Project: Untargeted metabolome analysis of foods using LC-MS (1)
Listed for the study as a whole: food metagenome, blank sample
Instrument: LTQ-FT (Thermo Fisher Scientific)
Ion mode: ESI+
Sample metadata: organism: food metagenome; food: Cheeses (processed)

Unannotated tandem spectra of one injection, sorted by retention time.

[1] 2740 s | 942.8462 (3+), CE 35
peak_mz:762.037, ab:78 | peak_mz:852.564, ab:363 | peak_mz:979.398, ab:91 | peak_mz:988.244, ab:999 | peak_mz:1141.738, ab:76 | peak_mz:1306.966, ab:411 | peak_mz:1921.954, ab:54 | peak_mz:1927.999, ab:132 | peak_mz:1948.421, ab:111 | peak_mz:1969.993, ab:113 | peak_mz:1971.265, ab:66 | peak_mz:1974.160, ab:167 | peak_mz:1987.080, ab:105 | peak_mz:1992.094, ab:57

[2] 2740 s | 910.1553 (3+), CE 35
peak_mz:1839.435, ab:240 | peak_mz:1890.491, ab:188 | peak_mz:1932.114, ab:176 | peak_mz:1950.041, ab:118 | peak_mz:1950.996, ab:999 | peak_mz:1970.196, ab:930 | peak_mz:1973.580, ab:121 | peak_mz:1976.367, ab:106 | peak_mz:1982.775, ab:220 | peak_mz:1991.555, ab:105 | peak_mz:1993.920, ab:97 | peak_mz:1995.763, ab:330 | peak_mz:1997.697, ab:251 | peak_mz:1999.046, ab:102

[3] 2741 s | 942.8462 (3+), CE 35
peak_mz:1737.090, ab:95 | peak_mz:1892.471, ab:118 | peak_mz:1906.642, ab:83 | peak_mz:1909.708, ab:92 | peak_mz:1916.453, ab:90 | peak_mz:1918.182, ab:83 | peak_mz:1958.717, ab:85 | peak_mz:1962.282, ab:68 | peak_mz:1978.059, ab:293 | peak_mz:1983.665, ab:299 | peak_mz:1990.963, ab:96 | peak_mz:1992.147, ab:343 | peak_mz:1993.912, ab:999 | peak_mz:1995.501, ab:90

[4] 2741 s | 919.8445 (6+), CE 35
peak_mz:803.899, ab:228 | peak_mz:841.099, ab:113 | peak_mz:876.032, ab:134 | peak_mz:1778.193, ab:225 | peak_mz:1859.300, ab:104 | peak_mz:1939.278, ab:422 | peak_mz:1946.482, ab:198 | peak_mz:1965.117, ab:246 | peak_mz:1970.525, ab:578 | peak_mz:1972.411, ab:708 | peak_mz:1977.535, ab:143 | peak_mz:1993.389, ab:394 | peak_mz:1994.294, ab:152 | peak_mz:1996.881, ab:999

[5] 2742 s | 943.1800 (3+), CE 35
peak_mz:610.159, ab:324 | peak_mz:720.544, ab:255 | peak_mz:721.401, ab:175 | peak_mz:738.467, ab:547 | peak_mz:924.518, ab:183 | peak_mz:988.039, ab:256 | peak_mz:1877.421, ab:346 | peak_mz:1907.100, ab:206 | peak_mz:1952.265, ab:604 | peak_mz:1971.528, ab:956 | peak_mz:1972.801, ab:427 | peak_mz:1977.093, ab:999 | peak_mz:1986.313, ab:356 | peak_mz:1991.255, ab:173

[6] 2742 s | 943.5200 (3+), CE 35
peak_mz:762.037, ab:96 | peak_mz:852.519, ab:280 | peak_mz:853.601, ab:79 | peak_mz:979.421, ab:101 | peak_mz:980.072, ab:43 | peak_mz:988.279, ab:999 | peak_mz:1142.165, ab:87 | peak_mz:1256.822, ab:42 | peak_mz:1306.633, ab:154 | peak_mz:1307.266, ab:241 | peak_mz:1945.780, ab:120 | peak_mz:1982.927, ab:47 | peak_mz:1984.444, ab:185 | peak_mz:1989.986, ab:128

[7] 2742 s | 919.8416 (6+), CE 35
peak_mz:870.040, ab:127 | peak_mz:895.896, ab:245 | peak_mz:1776.614, ab:278 | peak_mz:1902.960, ab:480 | peak_mz:1929.803, ab:200 | peak_mz:1951.903, ab:135 | peak_mz:1960.951, ab:641 | peak_mz:1965.189, ab:703 | peak_mz:1967.327, ab:697 | peak_mz:1975.896, ab:261 | peak_mz:1982.468, ab:999 | peak_mz:1985.556, ab:258 | peak_mz:1992.521, ab:167 | peak_mz:1999.058, ab:296

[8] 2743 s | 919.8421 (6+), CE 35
peak_mz:736.728, ab:574 | peak_mz:803.958, ab:564 | peak_mz:850.435, ab:441 | peak_mz:891.649, ab:340 | peak_mz:895.974, ab:711 | peak_mz:959.434, ab:170 | peak_mz:968.138, ab:422 | peak_mz:981.976, ab:999 | peak_mz:1004.765, ab:508 | peak_mz:1007.904, ab:240 | peak_mz:1009.174, ab:257 | peak_mz:1893.104, ab:340 | peak_mz:1963.837, ab:388 | peak_mz:1993.356, ab:258

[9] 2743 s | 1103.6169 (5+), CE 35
peak_mz:1870.520, ab:255 | peak_mz:1871.135, ab:358 | peak_mz:1882.198, ab:166 | peak_mz:1923.698, ab:596 | peak_mz:1932.169, ab:415 | peak_mz:1935.448, ab:322 | peak_mz:1937.510, ab:155 | peak_mz:1938.538, ab:338 | peak_mz:1951.754, ab:193 | peak_mz:1955.845, ab:230 | peak_mz:1979.411, ab:516 | peak_mz:1980.393, ab:340 | peak_mz:1990.991, ab:999 | peak_mz:1999.165, ab:156

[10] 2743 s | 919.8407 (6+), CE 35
peak_mz:803.452, ab:107 | peak_mz:850.135, ab:72 | peak_mz:876.290, ab:75 | peak_mz:885.737, ab:83 | peak_mz:958.960, ab:160 | peak_mz:982.100, ab:69 | peak_mz:1004.812, ab:76 | peak_mz:1274.867, ab:69 | peak_mz:1875.354, ab:58 | peak_mz:1891.068, ab:388 | peak_mz:1936.358, ab:92 | peak_mz:1952.554, ab:111 | peak_mz:1973.500, ab:136 | peak_mz:1997.785, ab:999

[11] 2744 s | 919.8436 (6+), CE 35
peak_mz:1842.633, ab:92 | peak_mz:1880.216, ab:145 | peak_mz:1920.974, ab:185 | peak_mz:1934.117, ab:140 | peak_mz:1951.192, ab:81 | peak_mz:1953.866, ab:288 | peak_mz:1958.297, ab:100 | peak_mz:1971.799, ab:164 | peak_mz:1973.676, ab:66 | peak_mz:1984.027, ab:999 | peak_mz:1986.653, ab:98 | peak_mz:1992.087, ab:848 | peak_mz:1993.159, ab:162 | peak_mz:1995.752, ab:114

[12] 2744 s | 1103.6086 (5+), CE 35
peak_mz:1791.977, ab:113 | peak_mz:1866.080, ab:913 | peak_mz:1942.215, ab:410 | peak_mz:1952.769, ab:340 | peak_mz:1958.926, ab:431 | peak_mz:1962.865, ab:190 | peak_mz:1970.789, ab:497 | peak_mz:1976.288, ab:146 | peak_mz:1980.472, ab:261 | peak_mz:1983.526, ab:999 | peak_mz:1985.264, ab:105 | peak_mz:1986.119, ab:103 | peak_mz:1992.824, ab:262 | peak_mz:1999.325, ab:229
